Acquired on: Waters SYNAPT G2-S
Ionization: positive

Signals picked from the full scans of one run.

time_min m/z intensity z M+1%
21.20 470.794 3.9e2 - -
21.20 286.919 3.7e2 - -
21.20 348.885 2.8e2 - -
21.20 387.834 2.7e2 - -
21.20 429.768 2.7e2 - -
21.20 312.842 2.6e2 - -
21.20 329.873 2.2e2 - -
21.20 270.904 2.1e2 - -
21.20 453.786 1.8e2 - -
21.20 388.844 1.7e2 - -
21.20 367.796 1.6e2 - -
21.26 292.900 7.5e2 - -
21.26 309.865 6.8e2 - -
21.26 397.831 3.3e2 - -
21.26 397.794 3.0e2 - -
21.26 376.856 2.7e2 - -
21.26 270.977 2.5e2 - -
21.31 290.858 9.4e2 - -
21.31 257.147 4.8e2 - -
21.31 350.895 3.8e2 - -
21.31 354.867 3.5e2 - -
21.31 391.811 3.4e2 - -
21.31 340.837 3.1e2 - -
21.31 173.869 2.7e2 - -
21.31 264.902 2.7e2 - -
21.31 186.898 2.3e2 - -
21.31 375.814 2.3e2 - -
21.39 309.870 4.1e2 - -
21.39 497.115 2.9e2 - -
21.39 492.775 2.9e2 - -
21.39 315.856 2.8e2 - -
21.39 408.817 2.7e2 - -
21.39 357.811 2.4e2 - -
21.39 394.781 1.9e2 - -
21.39 539.716 1.7e2 - -
21.45 308.866 6.7e2 - -
21.45 270.911 5.8e2 - -
21.45 181.933 5.1e2 - -
21.45 417.806 3.2e2 - -
21.45 252.906 3.0e2 - -
21.45 457.769 2.9e2 - -
21.45 412.800 2.5e2 - -
21.45 496.337 2.2e2 - -
21.45 400.799 2.0e2 - -
21.45 379.790 2.0e2 - -
21.53 419.779 3.9e2 - -
21.53 289.857 3.5e2 - -
21.53 477.780 3.4e2 - -
21.53 319.850 3.3e2 - -
21.53 387.805 3.2e2 - -
21.53 385.802 2.8e2 - -
21.53 238.889 2.4e2 - -
21.53 470.801 2.4e2 - -
21.53 373.804 2.2e2 - -
21.53 471.757 1.3e2 - -
21.58 214.918 1.4e3 - -
21.58 282.905 5.1e2 - -
21.58 355.803 2.6e2 - -
21.58 260.884 2.5e2 - -
21.58 241.879 2.4e2 - -
21.58 296.838 1.8e2 - -
21.58 188.936 1.7e2 - -
21.66 339.829 7.2e2 - -
21.66 301.846 6.4e2 - -
21.66 392.818 5.6e2 - -
21.66 399.805 5.3e2 - -
21.66 336.858 3.9e2 - -
21.66 363.822 3.1e2 - -
21.66 368.840 3.1e2 - -
21.66 305.866 3.1e2 - -
21.66 424.895 3.0e2 - -
21.66 371.830 3.0e2 - -
21.66 417.782 2.4e2 - -
21.66 463.777 1.9e2 - -
21.66 405.786 1.7e2 - -
21.66 464.747 1.7e2 - -
21.66 338.903 1.5e2 - -
21.72 267.878 7.4e2 - -
21.72 247.886 5.4e2 - -
21.72 402.813 5.3e2 - -
21.72 219.861 3.7e2 - -
21.72 281.862 3.6e2 - -
21.72 310.872 3.4e2 - -
21.72 302.888 3.1e2 - -
21.72 380.828 3.0e2 - -
21.72 371.806 3.0e2 - -
21.72 275.894 2.9e2 - -
21.72 425.832 2.6e2 - -
21.72 149.024 2.4e2 - -
21.72 286.914 2.3e2 - -
21.72 276.910 2.3e2 - -
21.72 283.889 1.8e2 - -
21.72 437.786 1.7e2 - -
21.78 217.859 5.9e2 - -
21.78 140.959 5.4e2 - -
21.78 308.873 5.3e2 - -
21.78 407.829 4.0e2 - -
21.78 325.836 3.4e2 - -
21.78 252.874 3.4e2 - -
21.78 203.053 3.3e2 - -
21.78 387.842 2.8e2 - -
21.78 280.908 2.7e2 - -
21.78 100.958 2.1e2 - -
21.78 319.855 2.0e2 - -
21.78 389.779 1.8e2 - -
21.78 349.819 1.8e2 - -
21.78 320.848 1.7e2 - -
21.86 209.928 9.5e2 - -
21.86 328.878 6.3e2 - -
21.86 401.806 4.9e2 - -
21.86 309.933 4.6e2 - -
21.86 363.859 4.2e2 - -
21.86 314.847 3.7e2 - -
21.86 340.843 3.4e2 - -
21.86 464.080 3.1e2 - -
21.86 297.874 2.8e2 - -
21.86 343.832 2.2e2 - -
21.86 278.832 2.1e2 - -
21.91 347.812 4.3e2 - -
21.91 170.977 3.9e2 - -
21.91 348.885 3.5e2 - -
21.91 377.851 3.5e2 - -
21.91 170.927 2.8e2 - -
21.91 411.795 2.8e2 - -
21.91 243.881 2.6e2 - -
21.91 200.926 2.5e2 - -
21.91 281.100 2.5e2 - -
21.91 219.931 2.1e2 - -
21.91 541.717 1.9e2 - -
21.99 335.865 8.8e2 - -
21.99 350.887 4.8e2 - -
21.99 385.851 4.3e2 - -
21.99 314.874 4.3e2 - -
21.99 467.795 3.4e2 - -
21.99 411.760 2.8e2 - -
21.99 475.803 2.3e2 - -
21.99 414.763 2.3e2 - -
21.99 408.784 2.2e2 - -
22.05 192.948 1.0e3 - -
22.05 367.831 7.7e2 - -
22.05 194.908 4.6e2 - -
22.05 302.076 4.2e2 - -
22.05 418.775 3.7e2 - -
22.05 331.839 2.8e2 - -
22.05 226.906 2.6e2 - -
22.05 304.852 1.8e2 - -
22.13 369.833 9.4e2 - -
22.13 392.812 7.0e2 - -
22.13 664.167 4.9e2 - -
22.13 324.832 4.6e2 - -
22.13 370.051 4.6e2 - -
22.13 337.856 4.1e2 - -
22.13 332.946 3.5e2 - -
22.13 379.792 3.3e2 - -
22.13 353.834 3.3e2 - -
22.13 461.768 3.2e2 - -
22.13 424.789 3.1e2 - -
22.13 263.873 2.7e2 - -
22.13 403.797 2.1e2 - -
22.13 252.899 1.9e2 - -
22.18 230.890 7.6e2 - -
22.18 345.855 4.9e2 - -
22.18 302.853 3.3e2 - -
22.18 447.816 2.6e2 - -
22.18 395.799 1.8e2 - -
22.24 313.881 7.3e2 - -
22.24 295.870 7.1e2 - -
22.24 282.902 6.1e2 - -
22.24 246.861 4.8e2 - -
22.24 552.750 4.2e2 - -
22.24 247.894 4.0e2 - -
22.24 479.745 3.2e2 - -
22.24 242.923 3.1e2 - -
22.24 273.888 3.0e2 - -
22.24 381.818 2.5e2 - -
22.24 376.847 2.2e2 - -
22.24 303.844 1.8e2 - -
22.32 226.952 1.6e3 - -
22.32 291.858 5.0e2 - -
22.32 363.864 4.6e2 - -
22.32 280.872 4.5e2 - -
22.32 334.824 4.4e2 - -
22.32 407.818 4.2e2 - -
22.32 392.825 4.0e2 - -
22.32 264.861 3.9e2 - -
22.32 552.741 3.6e2 - -
22.32 409.814 3.3e2 - -
22.32 456.764 2.6e2 - -
22.32 486.756 2.5e2 - -
22.32 296.837 2.3e2 - -
22.32 238.888 2.1e2 - -
22.32 370.842 2.0e2 - -
22.32 450.020 1.7e2 - -
22.38 330.846 5.4e2 - -
22.38 270.919 3.3e2 - -
22.38 188.937 3.3e2 - -
22.38 286.882 2.8e2 - -
22.38 412.791 2.7e2 - -
22.38 352.833 2.7e2 - -
22.38 307.083 2.6e2 - -
